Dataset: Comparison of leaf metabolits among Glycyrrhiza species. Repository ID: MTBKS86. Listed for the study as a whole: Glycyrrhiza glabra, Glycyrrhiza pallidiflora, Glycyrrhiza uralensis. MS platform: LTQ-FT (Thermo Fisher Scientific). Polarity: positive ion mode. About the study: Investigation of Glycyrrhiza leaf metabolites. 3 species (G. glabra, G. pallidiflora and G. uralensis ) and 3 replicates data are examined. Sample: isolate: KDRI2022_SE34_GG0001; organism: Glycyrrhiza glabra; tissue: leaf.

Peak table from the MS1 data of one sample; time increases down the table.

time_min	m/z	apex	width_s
6.41	343.124	4.9e4	12
6.41	360.154	4.0e4	17
6.41	1027.357	3.9e4	9
6.41	684.257	3.8e4	7
6.41	505.177	3.8e4	10
6.41	723.196	3.5e4	22
6.41	381.070	3.0e4	27
6.41	523.187	2.6e4	14
6.44	476.198	1.3e5	10
6.44	361.153	7.3e4	6
6.44	360.147	6.6e4	20
6.44	325.106	5.9e4	10
6.44	365.096	5.1e4	30
6.44	649.219	4.6e4	7
6.44	342.140	4.0e4	7
6.44	504.192	3.7e4	9
6.44	325.110	3.6e4	10
6.47	246.061	6.2e4	15
6.47	702.254	4.4e4	20
6.47	235.180	3.6e4	17
6.47	707.210	2.8e4	22
6.50	1044.384	1.4e5	18
6.50	264.067	7.9e4	15
6.50	264.069	5.5e4	15
6.53	458.173	6.3e4	8
6.53	703.270	6.1e4	20
6.53	702.234	4.8e4	20
6.53	1049.339	4.7e4	18
6.53	458.182	4.4e4	8
6.53	800.305	3.3e4	7
6.56	379.135	9.1e4	7
6.56	376.038	8.9e4	14
6.56	606.188	7.2e4	14
6.56	547.235	3.2e4	7
6.56	948.305	3.0e4	10
6.58	707.189	3.5e4	23
6.58	970.288	3.2e4	10
6.61	623.215	1.4e5	12
6.61	628.170	1.3e5	12
6.61	965.331	4.6e4	12
6.61	549.118	3.9e4	8
6.61	644.144	3.5e4	14
6.61	527.136	3.5e4	10
6.61	1027.383	2.8e4	8
6.64	286.053	3.6e4	12
6.67	275.097	4.8e4	7
6.72	376.038	6.7e4	5
6.72	746.330	4.8e4	15
6.75	573.164	3.1e4	10
6.79	242.087	1.1e5	20
6.79	455.101	1.0e5	14
6.79	255.098	7.6e4	7
6.79	460.090	4.0e4	8
6.79	242.083	3.1e4	19
6.79	308.001	3.1e4	40
6.79	226.092	2.7e4	12
6.79	527.119	2.6e4	8
6.79	255.093	2.5e4	8
6.83	589.159	4.1e4	12
6.83	471.080	3.4e4	12
6.83	356.061	3.3e4	10
6.83	288.069	3.3e4	23
6.86	247.042	9.7e4	15
6.86	441.111	8.5e4	6
6.86	380.032	3.9e4	14
6.86	461.098	3.3e4	6
6.86	247.038	3.1e4	14
6.86	349.071	3.1e4	7
6.86	242.085	2.8e4	14
6.86	584.204	2.7e4	11
6.89	378.035	9.1e4	41
6.89	233.063	8.6e4	7
6.89	810.918	8.2e4	19
6.89	441.122	6.1e4	7
6.89	740.246	5.9e4	7
6.89	622.219	5.4e4	7
6.89	263.017	5.2e4	19
6.89	309.998	4.1e4	10
6.89	527.159	3.8e4	10
6.89	308.001	3.6e4	17
6.89	522.203	3.6e4	7
6.89	459.103	3.6e4	6
6.89	233.059	3.2e4	7
6.89	321.115	2.8e4	6
6.89	457.103	2.7e4	6
6.89	247.040	2.6e4	19
6.89	627.175	2.6e4	9
6.93	247.043	6.9e4	9
6.93	745.202	2.8e4	7
6.95	316.160	4.8e4	9
6.95	235.181	4.5e4	21
6.98	330.140	4.2e4	9
7.01	667.170	1.4e5	10
7.01	624.235	8.6e4	6
7.01	662.185	5.9e4	8
7.01	683.144	3.4e4	10
7.05	316.160	7.8e4	8
7.05	291.130	6.8e4	10
7.05	321.116	5.5e4	14
7.05	374.166	3.9e4	14
7.08	319.100	1.1e5	7
7.08	782.257	6.2e4	7
7.08	610.256	5.8e4	8
7.08	335.074	3.6e4	6
7.08	345.079	3.3e4	10
7.08	314.142	3.2e4	8
7.08	235.180	2.9e4	10
7.08	319.093	2.6e4	7
7.12	256.139	3.4e4	8
7.12	254.123	2.7e4	7
7.14	235.180	5.0e4	7
7.14	309.999	3.0e4	16
7.17	321.099	9.1e4	9
7.17	363.126	3.1e4	6
7.20	287.196	3.8e4	6
7.25	235.177	2.9e4	18
7.32	380.032	4.2e4	26
7.37	235.177	3.2e4	33
7.44	235.181	6.7e4	19
7.47	380.032	4.4e4	10
7.47	376.029	3.6e4	160
7.49	1124.683	2.6e4	162
7.56	308.001	3.1e4	6
7.59	235.181	7.0e4	16
7.59	380.032	4.5e4	12
7.83	235.180	6.4e4	23
7.88	235.181	5.8e4	9
7.88	380.032	3.9e4	6
7.90	309.998	3.4e4	11
7.97	617.088	3.6e4	26
7.97	380.032	3.5e4	11
8.02	377.042	2.9e4	17
8.05	309.998	3.2e4	6
8.09	235.180	5.8e4	16
8.09	215.016	2.8e4	29
8.14	407.043	5.2e4	27
8.19	380.032	3.7e4	7
8.19	377.042	2.6e4	17
8.21	615.036	7.9e4	35
8.24	807.064	2.6e4	24
8.31	429.025	2.7e4	10
8.33	235.181	6.9e4	44
8.33	380.032	3.7e4	13
8.45	309.998	3.3e4	7
8.48	308.001	4.1e4	40
8.50	235.181	6.2e4	10
8.53	376.038	1.3e5	62
8.57	380.032	4.0e4	10
8.62	377.042	2.5e4	25
8.65	309.998	3.5e4	40
8.82	309.998	3.4e4	15
8.94	380.032	2.8e4	6
9.14	380.032	3.9e4	12
9.16	376.038	1.2e5	78
9.16	235.181	6.2e4	34
9.19	309.998	3.3e4	28
9.24	235.181	5.3e4	6
9.24	380.032	3.1e4	10
9.39	1123.679	4.0e4	160
9.49	235.181	4.8e4	6
9.69	356.119	2.9e4	5
9.69	629.190	2.6e4	6
9.71	664.117	5.1e4	6
9.71	235.181	3.3e4	6
9.74	610.256	6.5e4	7
9.74	617.227	4.4e4	6
9.77	319.100	1.3e5	7
9.77	615.211	1.0e5	7
9.77	407.043	6.3e4	7
9.77	557.205	3.9e4	9
9.77	314.138	3.7e4	7
9.77	615.036	3.6e4	6
9.79	453.122	4.8e4	6
9.79	256.139	4.0e4	8
9.79	661.114	3.0e4	6
9.82	261.095	3.8e4	8
9.87	380.032	2.7e4	20
9.92	235.181	4.7e4	9
9.99	376.038	1.1e5	6
10.02	380.032	3.0e4	22
10.29	376.038	1.1e5	28
10.29	235.181	5.7e4	46
10.67	376.038	1.0e5	44
10.69	235.181	5.7e4	54
10.69	235.177	2.7e4	50
10.79	380.032	2.8e4	11
10.97	380.032	3.1e4	7
10.99	309.998	2.8e4	8
11.29	380.032	2.7e4	11
11.32	235.181	4.6e4	6
11.39	235.181	5.8e4	36
11.39	380.032	3.4e4	6
11.62	376.038	1.2e5	39
11.62	380.032	3.5e4	15
11.79	309.998	3.5e4	51
11.89	380.032	3.6e4	16
11.92	235.181	5.3e4	6
12.02	599.159	3.6e4	9
12.02	311.074	2.7e4	12
12.02	289.092	2.5e4	12
12.06	235.181	5.7e4	30
12.14	309.998	3.1e4	10
12.34	380.032	3.8e4	22
12.59	380.032	3.5e4	9
12.76	235.181	5.6e4	6
12.76	380.032	3.5e4	46
12.79	709.180	2.6e4	19
12.81	309.998	2.6e4	7
12.84	235.181	6.1e4	88
12.88	309.998	3.0e4	31
12.93	309.999	2.6e4	6
13.03	376.038	1.1e5	9
13.11	235.181	4.5e4	6
13.23	671.201	3.8e4	9
13.33	383.145	2.8e4	19
13.35	235.181	4.3e4	6
13.50	376.038	1.2e5	31
13.50	380.032	3.5e4	15
13.53	235.181	5.6e4	6
13.55	321.092	4.3e4	11
13.55	641.164	3.7e4	11
13.58	663.173	3.4e4	11
13.58	641.180	3.1e4	9
13.60	284.099	6.3e4	11
13.66	235.178	3.1e4	27
13.68	380.032	3.3e4	16
13.73	348.129	3.3e4	23
13.73	353.084	3.0e4	23
13.76	235.181	5.5e4	18
13.81	383.145	8.2e4	9
13.81	235.181	5.6e4	6
13.81	309.998	3.0e4	6
13.93	287.110	3.8e4	12
13.93	282.155	3.7e4	10
14.09	309.998	3.3e4	14
14.14	380.032	3.0e4	16
14.19	348.129	7.2e4	9
14.19	353.084	5.8e4	10
14.26	309.998	3.3e4	9
14.33	380.032	3.3e4	6
14.36	463.106	2.8e4	9
14.43	378.035	1.1e5	168
14.43	235.181	6.5e4	39
14.58	309.998	3.1e4	13
14.63	235.181	5.3e4	6
14.67	235.180	5.8e4	16
14.85	235.181	6.3e4	36
14.85	380.032	3.8e4	22
14.85	611.140	2.8e4	38
15.00	235.181	6.0e4	9
15.00	883.210	2.6e4	12
15.17	380.032	3.8e4	19
15.17	333.116	3.0e4	13
15.22	328.160	2.7e4	10
15.27	286.129	2.6e4	9
15.34	309.998	2.7e4	9
15.37	235.180	5.9e4	18
15.37	287.110	5.4e4	9
15.39	282.155	3.7e4	10
15.42	611.140	5.3e4	13
15.51	309.998	3.4e4	37
15.51	377.042	2.5e4	35
15.54	289.126	4.0e4	13
15.61	397.111	2.9e4	6
15.64	376.038	1.3e5	132
15.66	235.181	7.1e4	40
15.71	235.181	6.1e4	6
15.83	235.181	6.4e4	6
15.83	377.042	2.7e4	15
15.86	380.032	3.9e4	18
15.95	342.176	4.5e4	15
15.98	347.131	7.3e4	13
16.00	377.042	2.7e4	12
16.03	325.090	2.5e4	12
16.15	309.998	2.9e4	10
16.17	235.181	7.4e4	20
16.17	380.032	3.7e4	7
16.32	376.038	1.3e5	92
16.32	207.113	2.6e4	6
16.34	609.256	4.7e4	659
16.34	380.032	4.2e4	15
16.37	207.113	3.2e4	12
16.42	485.213	3.6e4	12
16.42	538.156	2.8e4	12
16.44	504.208	2.9e4	9
16.46	376.040	1.2e5	6
16.59	380.032	3.7e4	12
16.61	342.116	6.2e4	22
16.66	342.117	7.3e4	6
16.66	361.111	2.6e4	13
16.76	235.181	5.0e4	6
16.83	867.214	3.4e4	12
16.83	309.999	2.7e4	14
16.86	235.181	7.7e4	61
16.86	380.032	3.7e4	9
16.93	235.181	6.8e4	6
17.07	380.032	3.8e4	14
17.17	377.042	2.6e4	16
17.24	309.998	3.4e4	30
17.39	235.181	7.5e4	31
17.39	380.032	4.1e4	10
17.41	308.001	4.2e4	74
17.63	303.105	2.7e4	9
17.68	235.181	5.2e4	9
17.78	308.001	4.3e4	20
17.78	377.042	2.7e4	15
17.81	309.998	3.2e4	34
17.96	395.059	3.2e4	16
17.98	235.181	6.2e4	6
18.01	310.150	2.6e4	13
18.06	315.105	3.4e4	15
18.06	377.042	2.6e4	13
18.08	617.127	1.0e5	12
18.08	235.181	8.0e4	32
18.08	595.121	5.2e4	12
18.11	436.175	3.5e4	10
18.23	273.095	9.4e4	8
18.25	380.032	4.4e4	36
18.25	317.121	2.7e4	7
18.25	268.139	2.6e4	13
18.27	273.095	1.3e5	14
18.27	523.200	7.3e4	10
18.27	235.181	6.8e4	11
18.27	585.170	3.1e4	10
18.27	273.089	3.0e4	14
18.27	501.218	3.0e4	10
18.37	376.038	1.4e5	41
18.37	235.181	7.2e4	17
18.37	308.001	4.5e4	51
18.39	380.032	3.8e4	9
18.41	309.999	2.7e4	11
18.56	380.032	3.5e4	15
18.66	436.175	3.4e4	15
18.66	332.134	2.6e4	16
18.73	377.042	2.9e4	33
18.80	376.038	1.4e5	42
18.90	395.059	7.6e4	13
18.90	390.103	3.7e4	29
18.90	373.077	2.9e4	13
18.95	380.032	3.7e4	26
18.99	235.181	7.7e4	6
19.07	899.205	3.8e4	16
19.07	309.999	3.0e4	10
19.14	395.059	5.7e4	14
19.16	235.181	6.8e4	6
19.16	377.042	2.8e4	22
19.23	235.181	8.0e4	47
19.23	379.064	2.9e4	26
19.26	595.145	9.6e4	14
19.26	303.108	7.9e4	10
19.28	307.081	8.9e4	19
19.28	309.999	2.7e4	9
19.37	622.235	1.3e5	12
19.41	473.131	9.1e4	11
19.41	624.182	7.3e4	11
19.41	1123.679	6.6e4	555
19.41	325.090	4.7e4	14
19.41	303.101	4.7e4	14
19.41	322.081	4.5e4	14
19.41	775.232	4.4e4	9
19.41	689.161	3.6e4	12
19.41	303.105	3.3e4	14
19.41	705.201	2.9e4	22
19.41	700.245	2.9e4	22
19.41	303.110	2.8e4	14
19.41	605.208	2.6e4	11
19.62	235.181	6.5e4	7
19.64	376.038	1.4e5	13
19.64	347.131	1.3e5	16
19.66	342.176	9.2e4	18
19.66	380.032	4.2e4	18
19.66	735.211	2.6e4	10
19.66	347.123	2.6e4	16
19.69	730.256	3.6e4	11
19.71	309.998	3.4e4	14
19.73	235.181	7.1e4	6
19.78	347.132	6.7e4	6
19.88	899.205	1.0e5	13
20.03	235.181	7.3e4	6
20.03	374.108	3.8e4	7
20.03	379.064	3.1e4	11
20.08	595.145	7.1e4	31
20.08	377.042	2.8e4	17
20.20	374.108	4.0e4	13
20.22	629.172	4.6e4	20
20.22	651.153	2.7e4	19
20.27	380.032	4.2e4	17
20.27	379.064	3.2e4	13
20.31	377.042	3.0e4	16
20.34	235.181	8.4e4	82
20.48	235.181	7.9e4	6
20.48	395.059	7.3e4	20
20.53	390.103	4.4e4	19
20.57	380.032	4.2e4	13
20.62	235.181	8.2e4	20
20.65	308.001	3.6e4	7
20.65	406.164	2.6e4	6
20.67	595.145	4.8e4	20
20.67	607.166	2.7e4	9
20.67	810.901	2.7e4	393
